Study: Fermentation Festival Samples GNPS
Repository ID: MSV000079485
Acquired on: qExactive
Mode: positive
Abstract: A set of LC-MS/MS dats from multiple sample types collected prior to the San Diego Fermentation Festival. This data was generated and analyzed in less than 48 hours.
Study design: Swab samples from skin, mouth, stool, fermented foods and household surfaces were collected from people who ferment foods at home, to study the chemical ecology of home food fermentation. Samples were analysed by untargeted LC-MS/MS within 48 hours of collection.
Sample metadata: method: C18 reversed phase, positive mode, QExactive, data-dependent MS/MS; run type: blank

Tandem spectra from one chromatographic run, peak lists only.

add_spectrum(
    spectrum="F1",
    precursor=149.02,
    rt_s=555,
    peakList=[
    (105.0337, 224),
    (107.0607, 90),
    (108.0563, 102),
    (108.0684, 96),
    (109.0636, 44),
    (121.0285, 191),
    (122.0714, 501),
    (131.0491, 55),
    (132.0554, 37),
    (140.0817, 128),
    (149.0232, 999)
]
)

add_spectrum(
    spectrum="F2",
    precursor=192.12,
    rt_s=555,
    peakList=[
    (109.0762, 146),
    (110.0715, 405),
    (111.0795, 224),
    (112.0872, 166),
    (113.8555, 29),
    (122.0714, 28),
    (124.0871, 132),
    (133.0752, 37),
    (134.0711, 62),
    (138.1023, 45),
    (148.0865, 49),
    (149.0819, 120),
    (150.0776, 30),
    (150.1020, 210),
    (151.0977, 546),
    (152.1052, 226),
    (175.0978, 342),
    (192.1237, 999)
]
)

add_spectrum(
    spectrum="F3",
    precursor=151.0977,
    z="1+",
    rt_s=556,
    peakList=[
    (107.0858, 90),
    (109.0762, 77),
    (110.0715, 473),
    (111.0793, 706),
    (124.0870, 142),
    (134.0713, 96),
    (151.0976, 999)
]
)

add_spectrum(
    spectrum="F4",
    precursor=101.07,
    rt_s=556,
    peakList=[
    (101.0349, 700),
    (101.0713, 999),
    (101.0793, 158),
    (101.1076, 412)
]
)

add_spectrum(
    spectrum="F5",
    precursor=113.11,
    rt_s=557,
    peakList=[
    (113.0598, 91),
    (113.0714, 580),
    (113.0905, 944),
    (113.1074, 999)
]
)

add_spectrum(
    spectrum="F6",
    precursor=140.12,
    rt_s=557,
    peakList=[
    (111.0920, 41),
    (116.9720, 999),
    (122.0714, 405),
    (123.0553, 61),
    (123.0917, 147),
    (140.1178, 294)
]
)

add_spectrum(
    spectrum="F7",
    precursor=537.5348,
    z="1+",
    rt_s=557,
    peakList=[
    (281.2946, 221),
    (282.2786, 999),
    (299.3050, 137)
]
)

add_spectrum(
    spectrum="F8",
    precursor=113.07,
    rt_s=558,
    peakList=[
    (113.0598, 118),
    (113.0713, 552),
    (113.0838, 153),
    (113.0905, 664),
    (113.1075, 999)
]
)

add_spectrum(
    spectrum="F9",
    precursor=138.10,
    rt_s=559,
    peakList=[
    (109.0759, 15),
    (111.0918, 72),
    (120.0558, 18),
    (121.0761, 316),
    (138.1024, 999)
]
)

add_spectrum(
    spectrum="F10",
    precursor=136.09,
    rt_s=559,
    peakList=[
    (107.0610, 22),
    (109.0111, 20),
    (109.0762, 326),
    (119.0606, 71),
    (121.0638, 18),
    (136.0868, 999)
]
)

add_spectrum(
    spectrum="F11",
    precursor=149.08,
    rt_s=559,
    peakList=[
    (105.0338, 333),
    (107.0606, 155),
    (108.0561, 162),
    (108.0685, 122),
    (109.0636, 68),
    (121.0283, 259),
    (121.1010, 49),
    (122.0713, 684),
    (132.0559, 27),
    (140.0815, 211),
    (149.0820, 999)
]
)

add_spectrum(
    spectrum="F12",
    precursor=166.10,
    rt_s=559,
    peakList=[
    (115.9642, 89),
    (124.0870, 999),
    (125.0709, 88),
    (142.9667, 103),
    (148.1117, 157),
    (151.0752, 62),
    (166.0973, 564)
]
)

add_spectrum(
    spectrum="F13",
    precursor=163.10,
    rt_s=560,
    peakList=[
    (105.0338, 189),
    (107.0609, 14),
    (110.0713, 22),
    (120.0556, 25),
    (121.0765, 70),
    (122.0714, 354),
    (123.0790, 179),
    (136.0868, 172),
    (140.0820, 17),
    (145.0646, 42),
    (146.0708, 87),
    (163.0976, 999)
]
)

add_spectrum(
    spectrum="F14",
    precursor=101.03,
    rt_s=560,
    peakList=[
    (101.0349, 673),
    (101.0714, 999),
    (101.0793, 167),
    (101.1077, 301)
]
)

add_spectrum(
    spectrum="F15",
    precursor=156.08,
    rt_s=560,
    peakList=[
    (110.0715, 999),
    (114.0661, 187),
    (139.0738, 281),
    (156.0785, 44)
]
)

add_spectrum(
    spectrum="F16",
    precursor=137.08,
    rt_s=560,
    peakList=[
    (109.0650, 76),
    (109.0759, 27),
    (109.1009, 20),
    (110.0716, 271),
    (120.0558, 30),
    (122.0723, 19),
    (137.0819, 999)
]
)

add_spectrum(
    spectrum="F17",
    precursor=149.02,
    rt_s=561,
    peakList=[
    (105.0337, 191),
    (107.0607, 74),
    (108.0559, 81),
    (108.0683, 56),
    (121.0285, 142),
    (121.0391, 28),
    (122.0714, 447),
    (140.0817, 111),
    (149.0232, 999)
]
)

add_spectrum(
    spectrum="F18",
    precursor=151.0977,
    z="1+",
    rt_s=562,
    peakList=[
    (107.0857, 68),
    (109.0762, 74),
    (110.0715, 485),
    (111.0793, 739),
    (124.0870, 137),
    (134.0712, 103),
    (151.0977, 999)
]
)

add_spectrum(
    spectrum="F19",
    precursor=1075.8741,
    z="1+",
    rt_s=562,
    peakList=[
    (171.0137, 199),
    (197.0114, 157),
    (213.0064, 386),
    (214.9848, 402),
    (229.0007, 999),
    (232.9965, 89),
    (240.9828, 77),
    (247.0119, 288),
    (254.9984, 193),
    (267.0887, 273),
    (268.9767, 162),
    (281.1049, 249),
    (299.0805, 77),
    (325.0775, 195),
    (339.0959, 104),
    (435.2780, 81),
    (601.4841, 626),
    (769.6752, 278)
]
)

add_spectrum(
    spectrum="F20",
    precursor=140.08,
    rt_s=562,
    peakList=[
    (116.9720, 999),
    (122.0713, 427),
    (123.0553, 48),
    (123.0916, 153),
    (140.0816, 646)
]
)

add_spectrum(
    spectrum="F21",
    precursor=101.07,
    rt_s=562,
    peakList=[
    (101.0349, 688),
    (101.0713, 999),
    (101.0792, 205),
    (101.1076, 363)
]
)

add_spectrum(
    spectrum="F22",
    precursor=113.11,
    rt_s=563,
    peakList=[
    (113.0594, 95),
    (113.0713, 523),
    (113.0838, 138),
    (113.0904, 736),
    (113.1074, 999)
]
)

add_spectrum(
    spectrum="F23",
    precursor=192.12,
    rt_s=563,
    peakList=[
    (109.0764, 131),
    (110.0715, 314),
    (111.0792, 173),
    (112.0871, 182),
    (124.0868, 80),
    (133.0760, 35),
    (134.0711, 102),
    (136.0871, 26),
    (138.1024, 32),
    (148.0868, 23),
    (149.0817, 93),
    (150.1023, 166),
    (151.0978, 446),
    (152.1053, 152),
    (165.1129, 61),
    (175.0980, 250),
    (192.1239, 999)
]
)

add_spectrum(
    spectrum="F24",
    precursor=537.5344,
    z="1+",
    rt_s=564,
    peakList=[
    (281.2946, 232),
    (282.2787, 999),
    (299.3051, 137)
]
)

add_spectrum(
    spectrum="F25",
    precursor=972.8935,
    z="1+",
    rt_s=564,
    peakList=[
    (197.0115, 204),
    (198.9904, 102),
    (213.0063, 363),
    (214.9855, 397),
    (229.0012, 999),
    (232.9959, 169),
    (247.0127, 251),
    (248.9897, 52),
    (435.2790, 130),
    (449.2949, 47),
    (937.8582, 840)
]
)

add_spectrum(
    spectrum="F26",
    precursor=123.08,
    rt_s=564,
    peakList=[
    (111.8301, 41),
    (123.0793, 999)
]
)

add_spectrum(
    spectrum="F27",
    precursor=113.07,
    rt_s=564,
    peakList=[
    (111.0919, 36),
    (113.0713, 999)
]
)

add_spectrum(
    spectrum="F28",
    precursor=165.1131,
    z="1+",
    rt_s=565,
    peakList=[
    (107.0606, 97),
    (109.0763, 53),
    (111.0791, 50),
    (111.0919, 168),
    (119.0857, 48),
    (121.0762, 45),
    (122.0716, 194),
    (123.0668, 124),
    (123.0919, 166),
    (124.0505, 45),
    (124.0869, 615),
    (125.0948, 138),
    (137.0597, 56),
    (137.0959, 61),
    (138.1023, 82),
    (147.0802, 43),
    (148.0867, 385),
    (165.1134, 999)
]
)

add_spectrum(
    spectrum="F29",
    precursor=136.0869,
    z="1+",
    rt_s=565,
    peakList=[
    (107.0606, 14),
    (109.0107, 13),
    (109.0763, 304),
    (119.0604, 71),
    (136.0868, 999)
]
)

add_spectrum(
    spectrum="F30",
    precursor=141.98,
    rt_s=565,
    peakList=[
    (100.0509, 999),
    (100.0873, 168),
    (100.9570, 83),
    (101.0714, 72),
    (113.9638, 174),
    (118.9674, 552),
    (125.1072, 105)
]
)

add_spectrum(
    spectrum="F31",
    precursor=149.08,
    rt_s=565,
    peakList=[
    (105.0338, 284),
    (107.0605, 120),
    (108.0559, 136),
    (108.0683, 95),
    (109.0639, 51),
    (121.0284, 177),
    (122.0713, 621),
    (131.0491, 49),
    (132.0556, 47),
    (140.0815, 169),
    (149.0820, 999)
]
)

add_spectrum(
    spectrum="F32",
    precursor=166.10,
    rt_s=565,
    peakList=[
    (115.9642, 75),
    (124.0870, 999),
    (125.0708, 92),
    (142.9669, 152),
    (148.0868, 40),
    (148.1118, 167),
    (166.0972, 539)
]
)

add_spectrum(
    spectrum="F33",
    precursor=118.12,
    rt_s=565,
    peakList=[
    (100.1123, 364),
    (118.1227, 999)
]
)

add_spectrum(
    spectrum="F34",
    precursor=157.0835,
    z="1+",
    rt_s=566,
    peakList=[
    (111.0745, 41),
    (111.0917, 43),
    (115.9642, 999),
    (133.9744, 190),
    (139.1115, 47),
    (157.0836, 546)
]
)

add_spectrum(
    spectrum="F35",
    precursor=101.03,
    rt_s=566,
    peakList=[
    (101.0349, 748),
    (101.0713, 999),
    (101.0792, 155),
    (101.1076, 324)
]
)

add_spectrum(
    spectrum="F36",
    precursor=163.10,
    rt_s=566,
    peakList=[
    (105.0338, 180),
    (109.0761, 17),
    (110.0714, 35),
    (120.0562, 31),
    (121.0763, 41),
    (122.0714, 350),
    (123.0792, 170),
    (136.0867, 144),
    (140.0816, 43),
    (145.0643, 46),
    (146.0712, 63),
    (148.0734, 14),
    (163.0975, 999)
]
)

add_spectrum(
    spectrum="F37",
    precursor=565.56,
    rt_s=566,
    peakList=[
    (281.2949, 241),
    (282.2787, 999),
    (299.3050, 118),
    (309.3264, 210),
    (310.3098, 987),
    (327.3367, 140)
]
)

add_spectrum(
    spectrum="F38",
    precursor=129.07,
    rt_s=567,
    peakList=[
    (111.0808, 47),
    (111.0917, 113),
    (112.0952, 999)
]
)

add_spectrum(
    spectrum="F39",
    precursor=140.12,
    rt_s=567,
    peakList=[
    (116.9720, 999),
    (122.0714, 453),
    (123.0556, 44),
    (123.0917, 170),
    (140.1177, 285)
]
)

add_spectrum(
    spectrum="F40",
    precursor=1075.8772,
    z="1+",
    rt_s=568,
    peakList=[
    (171.0138, 269),
    (197.0109, 188),
    (198.9903, 107),
    (213.0062, 323),
    (214.9857, 322),
    (229.0010, 999),
    (232.9961, 193),
    (239.1133, 87),
    (247.0120, 273),
    (254.9617, 129),
    (254.9984, 160),
    (267.0896, 190),
    (281.1055, 160),
    (283.0838, 144),
    (297.1002, 87),
    (325.0735, 153),
    (601.4857, 494),
    (769.6727, 284)
]
)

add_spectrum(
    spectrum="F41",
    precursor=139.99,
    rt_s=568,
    peakList=[
    (116.9720, 999),
    (122.0713, 410),
    (123.0554, 44),
    (123.0917, 133)
]
)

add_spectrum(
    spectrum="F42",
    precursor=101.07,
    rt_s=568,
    peakList=[
    (101.0349, 667),
    (101.0713, 999),
    (101.0792, 173),
    (101.1077, 418)
]
)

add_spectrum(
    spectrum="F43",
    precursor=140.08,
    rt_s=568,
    peakList=[
    (111.0921, 45),
    (116.9721, 999),
    (122.0713, 459),
    (123.0554, 71),
    (123.0917, 171),
    (140.0817, 814)
]
)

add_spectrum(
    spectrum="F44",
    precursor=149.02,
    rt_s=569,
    peakList=[
    (105.0337, 253),
    (107.0606, 89),
    (108.0558, 104),
    (108.0683, 86),
    (121.0285, 137),
    (121.0395, 25),
    (121.1015, 35),
    (122.0713, 451),
    (131.0491, 27),
    (132.0554, 33),
    (140.0816, 137),
    (149.0231, 999)
]
)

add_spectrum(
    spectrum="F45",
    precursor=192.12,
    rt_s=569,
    peakList=[
    (108.0558, 44),
    (109.0761, 193),
    (110.0717, 338),
    (111.0792, 178),
    (112.0870, 157),
    (124.0869, 89),
    (133.0763, 70),
    (134.0709, 136),
    (136.0864, 34),
    (138.1024, 38),
    (149.0816, 133),
    (150.0900, 37),
    (150.1023, 198),
    (151.0977, 598),
    (152.1058, 185),
    (165.1137, 46),
    (175.0977, 317),
    (192.1239, 999)
]
)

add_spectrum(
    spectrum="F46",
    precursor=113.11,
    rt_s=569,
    peakList=[
    (113.0597, 133),
    (113.0713, 544),
    (113.0837, 187),
    (113.0905, 856),
    (113.1074, 999)
]
)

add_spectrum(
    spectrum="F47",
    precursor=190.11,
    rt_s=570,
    peakList=[
    (107.0608, 80),
    (108.0560, 242),
    (110.0715, 88),
    (111.0792, 160),
    (121.9663, 51),
    (122.0713, 309),
    (124.0872, 44),
    (146.0708, 42),
    (147.0661, 53),
    (148.0867, 197),
    (148.9958, 168),
    (149.0232, 612),
    (149.0820, 738),
    (150.0900, 487),
    (163.0976, 260),
    (167.0059, 297),
    (173.0822, 313),
    (190.1086, 999)
]
)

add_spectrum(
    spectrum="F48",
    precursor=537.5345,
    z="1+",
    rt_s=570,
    peakList=[
    (281.2945, 213),
    (282.2786, 999),
    (299.3051, 126)
]
)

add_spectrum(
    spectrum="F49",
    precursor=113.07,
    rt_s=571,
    peakList=[
    (112.0877, 14),
    (113.0350, 17),
    (113.0599, 102),
    (113.0713, 503),
    (113.0836, 138),
    (113.0905, 648),
    (113.1075, 999)
]
)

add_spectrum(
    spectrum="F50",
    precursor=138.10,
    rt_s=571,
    peakList=[
    (110.0714, 14),
    (111.0552, 12),
    (111.0920, 71),
    (120.0557, 17),
    (121.0761, 274),
    (138.1023, 999)
]
)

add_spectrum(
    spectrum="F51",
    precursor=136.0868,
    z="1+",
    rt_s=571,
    peakList=[
    (107.0606, 11),
    (109.0108, 14),
    (109.0763, 262),
    (119.0607, 46),
    (121.0641, 13),
    (136.0868, 999)
]
)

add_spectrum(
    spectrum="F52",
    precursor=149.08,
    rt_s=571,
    peakList=[
    (105.0337, 281),
    (107.0606, 129),
    (108.0559, 128),
    (108.0683, 143),
    (121.0286, 179),
    (121.1015, 39),
    (122.0714, 596),
    (131.0492, 55),
    (132.0556, 49),
    (140.0817, 182),
    (149.0820, 999)
]
)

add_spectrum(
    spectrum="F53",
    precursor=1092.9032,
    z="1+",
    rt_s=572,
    peakList=[
    (147.1192, 95),
    (171.0139, 227),
    (197.0106, 181),
    (213.0064, 338),
    (214.9857, 296),
    (229.0013, 832),
    (232.9957, 83),
    (240.9862, 83),
    (247.0121, 124),
    (254.9978, 88),
    (267.0893, 281),
    (281.1052, 270),
    (283.0843, 118),
    (299.0776, 97),
    (325.0764, 217),
    (435.2758, 95),
    (601.4869, 999),
    (769.6671, 539)
]
)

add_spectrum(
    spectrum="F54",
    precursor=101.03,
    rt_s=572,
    peakList=[
    (101.0348, 846),
    (101.0713, 999),
    (101.0792, 141),
    (101.1076, 323)
]
)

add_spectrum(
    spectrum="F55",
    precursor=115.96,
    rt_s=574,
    peakList=[
    (115.9639, 183),
    (116.0172, 66),
    (116.0539, 58),
    (116.0703, 72),
    (116.1071, 355),
    (116.1436, 999)
]
)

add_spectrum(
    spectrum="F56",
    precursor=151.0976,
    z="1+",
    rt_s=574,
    peakList=[
    (107.0858, 71),
    (109.0651, 34),
    (109.0762, 87),
    (110.0715, 475),
    (111.0793, 722),
    (124.0870, 137),
    (134.0712, 113),
    (151.0977, 999)
]
)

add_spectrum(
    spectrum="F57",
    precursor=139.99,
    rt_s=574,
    peakList=[
    (116.9720, 999),
    (122.0713, 542),
    (123.0553, 42),
    (123.0917, 151)
]
)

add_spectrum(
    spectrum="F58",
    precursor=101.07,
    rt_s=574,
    peakList=[
    (101.0349, 627),
    (101.0713, 999),
    (101.0793, 165),
    (101.1076, 323)
]
)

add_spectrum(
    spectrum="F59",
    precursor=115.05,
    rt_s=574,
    peakList=[
    (115.0504, 999),
    (115.0753, 197),
    (115.0871, 335),
    (115.0950, 869),
    (115.1061, 121),
    (115.1231, 261)
]
)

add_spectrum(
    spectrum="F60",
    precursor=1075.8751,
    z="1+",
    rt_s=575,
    peakList=[
    (171.0136, 283),
    (197.0112, 230),
    (198.9909, 129),
    (213.0066, 363),
    (214.9855, 373),
    (229.0012, 999),
    (240.9830, 103),
    (247.0109, 235),
    (254.9628, 148),
    (254.9978, 115),
    (267.0886, 221),
    (281.1052, 211),
    (283.0845, 120),
    (297.1003, 65),
    (325.0780, 197),
    (339.0920, 64),
    (601.4866, 442),
    (769.6715, 207)
]
)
